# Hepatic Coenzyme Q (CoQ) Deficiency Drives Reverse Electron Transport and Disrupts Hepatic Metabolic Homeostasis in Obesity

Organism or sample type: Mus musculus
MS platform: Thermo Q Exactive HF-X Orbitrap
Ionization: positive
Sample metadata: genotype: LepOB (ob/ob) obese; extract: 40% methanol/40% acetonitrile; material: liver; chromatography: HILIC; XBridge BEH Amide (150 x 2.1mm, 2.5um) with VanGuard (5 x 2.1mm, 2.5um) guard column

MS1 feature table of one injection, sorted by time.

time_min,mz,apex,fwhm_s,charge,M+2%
0.23,115.123,2.7e4,60,-,-
0.35,181.033,9.3e4,7,-,-
0.37,145.014,1.9e4,57,-,-
0.45,159.149,2.4e4,56,-,-
0.62,74.061,2.4e4,69,-,-
0.79,184.181,1.8e4,53,-,-
0.96,167.155,2.9e4,35,-,-
1.01,140.033,2.6e4,29,-,-
1.01,139.973,1.9e4,9,-,-
1.01,145.015,1.6e4,19,-,-
1.10,630.510,1.2e5,7,-,-
1.10,642.531,8.0e4,7,-,-
1.10,442.335,7.5e4,4,-,-
1.10,661.481,6.5e4,7,-,-
1.10,668.547,6.1e4,7,-,-
1.10,637.481,6.0e4,7,-,-
1.10,647.487,4.7e4,5,-,-
1.10,699.568,4.2e4,7,1,-
1.10,687.497,4.0e4,7,-,-
1.10,974.729,3.1e4,6,-,-
1.10,611.466,2.9e4,5,-,-
1.10,670.563,2.8e4,5,-,-
1.10,629.455,2.7e4,5,-,-
1.13,606.510,1.7e5,7,1,-
1.13,836.545,1.7e5,5,1,-
1.13,660.557,1.7e5,5,1,-
1.13,429.373,1.4e5,5,-,-
1.13,218.034,1.2e5,70,-,-
1.13,430.382,1.2e5,5,-,-
1.13,91.055,7.7e4,5,-,-
1.13,934.735,6.1e4,5,1,-
1.13,952.746,5.9e4,5,1,-
1.13,950.731,5.3e4,7,1,-
1.13,689.513,5.2e4,5,-,-
1.13,573.488,4.9e4,5,-,-
1.13,960.750,4.6e4,5,-,-
1.13,591.499,4.2e4,5,-,-
1.13,976.744,4.1e4,5,-,-
1.13,587.466,4.1e4,7,-,-
1.13,978.759,4.0e4,5,-,-
1.13,968.742,3.9e4,6,-,-
1.13,640.516,3.7e4,7,-,-
1.13,269.227,3.6e4,5,-,-
1.13,649.552,3.1e4,7,-,-
1.13,105.070,2.9e4,5,-,-
1.13,958.735,2.9e4,5,-,-
1.13,992.739,2.6e4,6,-,-
1.13,994.754,2.2e4,6,-,-
1.15,575.504,1.8e5,7,-,-
1.15,577.520,1.6e5,6,-,-
1.15,639.497,1.2e5,5,1,-
1.15,662.574,8.4e4,7,-,-
1.15,686.575,8.3e4,5,1,-
1.15,589.482,8.2e4,5,-,-
1.15,936.750,6.6e4,7,1,-
1.15,118.066,5.3e4,5,-,-
1.15,109.102,5.2e4,7,-,-
1.15,601.520,5.1e4,4,-,-
1.15,119.086,3.7e4,5,-,-
1.15,677.584,3.6e4,5,-,-
1.15,665.514,3.0e4,5,-,-
1.17,251.121,1.8e5,6,-,-
1.17,665.464,6.0e4,7,-,-
1.17,123.117,5.0e4,7,-,-
1.17,723.511,4.1e4,7,-,-
1.22,866.591,1.4e5,6,-,-
1.22,237.192,5.8e4,20,-,-
1.23,850.597,1.7e5,5,-,-
1.23,165.047,1.5e5,9,-,-
1.23,240.164,1.5e5,18,-,-
1.23,115.054,1.2e5,9,-,-
1.23,166.042,1.2e5,9,-,-
1.23,796.548,1.1e5,5,-,-
1.23,870.550,8.6e4,5,-,-
1.23,165.028,8.5e4,16,-,-
1.23,237.899,8.5e4,12,-,-
1.23,242.101,8.4e4,5,-,-
1.25,768.591,1.4e5,7,-,-
1.25,191.044,1.3e5,7,-,-
1.25,828.612,1.3e5,7,-,-
1.25,848.617,1.1e5,5,-,-
1.25,336.068,9.9e4,15,-,-
1.25,128.062,8.7e4,14,-,-
1.25,141.010,8.7e4,10,-,-
1.25,167.007,8.5e4,7,-,-
1.25,854.628,7.7e4,11,-,-
1.25,748.529,6.5e4,10,-,-
1.25,239.962,5.1e4,11,-,-
1.28,746.571,1.8e5,6,1,-
1.28,800.616,1.2e5,17,-,-
1.28,89.039,8.9e4,11,-,-
1.28,129.070,8.7e4,14,-,-
1.28,254.076,7.9e4,6,-,-
1.28,153.070,5.8e4,18,-,-
1.30,225.081,1.1e5,16,-,-
1.30,884.568,8.2e4,10,-,-
1.32,236.084,1.8e5,11,-,-
1.32,313.321,1.4e5,6,-,-
1.32,705.581,1.3e5,4,-,-
1.32,422.762,1.0e5,18,-,-
1.32,139.018,8.3e4,14,-,-
1.32,153.028,4.4e4,15,-,-
1.34,393.210,1.7e5,13,-,-
1.34,214.954,1.7e5,11,-,-
1.34,414.954,1.7e5,5,-,-
1.34,398.762,1.2e5,19,-,-
1.34,299.971,1.1e5,10,-,-
1.34,154.005,1.1e5,15,-,-
1.34,596.363,1.0e5,7,-,-
1.34,322.052,9.2e4,8,-,-
1.34,90.527,8.5e4,39,-,-
1.34,658.541,8.4e4,14,-,-
1.34,172.944,8.2e4,11,-,-
1.34,365.158,7.8e4,5,-,-
1.34,399.770,7.0e4,14,-,-
1.34,978.673,6.4e4,10,-,-
1.34,477.191,4.7e4,9,-,-
1.34,147.992,4.5e4,13,-,-
1.36,221.053,1.6e5,14,-,-
1.36,185.022,1.4e5,19,-,-
1.36,316.002,1.2e5,5,-,-
1.36,140.997,1.1e5,15,-,-
1.36,868.655,1.1e5,26,-,-
1.36,389.258,9.6e4,9,-,-
1.36,496.957,9.2e4,11,-,-
1.36,418.199,9.0e4,14,-,-
1.36,410.762,8.7e4,12,-,-
1.36,213.970,8.6e4,13,-,-
1.36,240.030,8.0e4,10,-,-
1.36,865.627,6.5e4,21,-,-
1.36,437.236,5.9e4,10,-,-
1.36,282.014,5.6e4,10,-,-
1.36,181.974,4.7e4,15,-,-
1.36,257.960,4.4e4,17,-,-
1.36,301.984,3.6e4,10,-,-
1.38,274.975,1.5e5,13,-,-
1.38,116.986,8.6e4,15,-,-
1.38,892.655,8.4e4,25,-,-
1.38,613.560,7.0e4,15,-,-
1.38,455.981,6.0e4,8,-,-
1.38,356.979,5.3e4,10,-,-
1.38,857.541,5.1e4,10,-,-
1.38,130.933,5.0e4,13,-,-
1.38,182.025,4.5e4,10,-,-
1.38,209.073,4.0e4,21,-,-
1.40,627.535,1.4e5,10,1,-
1.40,285.290,1.1e5,8,-,-
1.40,503.136,8.8e4,23,-,-
1.40,177.047,8.2e4,11,-,-
1.40,520.125,6.4e4,19,-,-
1.40,732.610,3.9e4,12,-,-
1.40,764.598,3.4e4,12,-,-
1.40,238.057,3.2e4,14,-,-
1.42,818.638,9.1e4,14,-,-
1.42,241.050,7.7e4,14,-,-
1.42,243.093,7.3e4,15,-,-
1.42,639.576,5.8e4,15,-,-
1.42,841.626,5.1e4,14,-,-
1.42,848.617,4.3e4,8,-,-
1.42,167.044,4.0e4,9,-,-
1.45,115.095,1.5e5,115,-,-
1.45,412.778,1.4e5,11,2,-
1.45,842.639,8.9e4,15,-,-
1.45,223.052,8.3e4,13,-,-
1.45,378.960,8.1e4,15,-,-
1.45,159.016,7.7e4,15,-,-
1.45,424.778,7.1e4,11,-,-
1.45,508.107,6.8e4,18,-,-
1.45,856.538,6.4e4,14,-,-
1.45,362.929,6.0e4,17,-,-
1.45,869.658,5.8e4,26,-,-
1.45,442.218,5.5e4,10,-,-
1.45,226.100,5.0e4,11,-,-
1.45,219.018,4.4e4,9,-,-
1.45,419.961,3.4e4,21,-,-
1.47,816.622,1.6e5,25,1,-
1.47,420.971,1.4e5,13,-,-
1.47,321.131,9.3e4,17,-,-
1.47,302.974,9.2e4,23,-,-
1.47,181.982,8.6e4,18,-,-
1.47,184.046,7.5e4,11,-,-
1.47,244.932,7.1e4,13,-,-
1.47,253.101,6.8e4,8,-,-
1.47,139.988,6.4e4,17,-,-
1.47,802.537,5.4e4,17,-,-
1.47,412.992,4.9e4,22,-,-
1.47,848.557,4.3e4,14,-,-
1.47,659.545,4.1e4,12,-,-
1.47,286.943,3.7e4,22,-,-
1.47,480.278,3.7e4,5,-,-
1.49,775.605,5.7e4,14,-,-
1.49,504.140,5.1e4,8,-,-
1.49,242.095,4.7e4,18,-,-
1.49,768.588,4.6e4,12,-,-
1.49,141.984,3.7e4,12,-,-
1.49,724.528,3.7e4,12,-,-
1.49,796.526,3.6e4,13,-,-
1.49,890.639,3.5e4,8,-,-
1.49,788.522,3.4e4,19,-,-
1.51,429.981,6.1e4,21,-,-
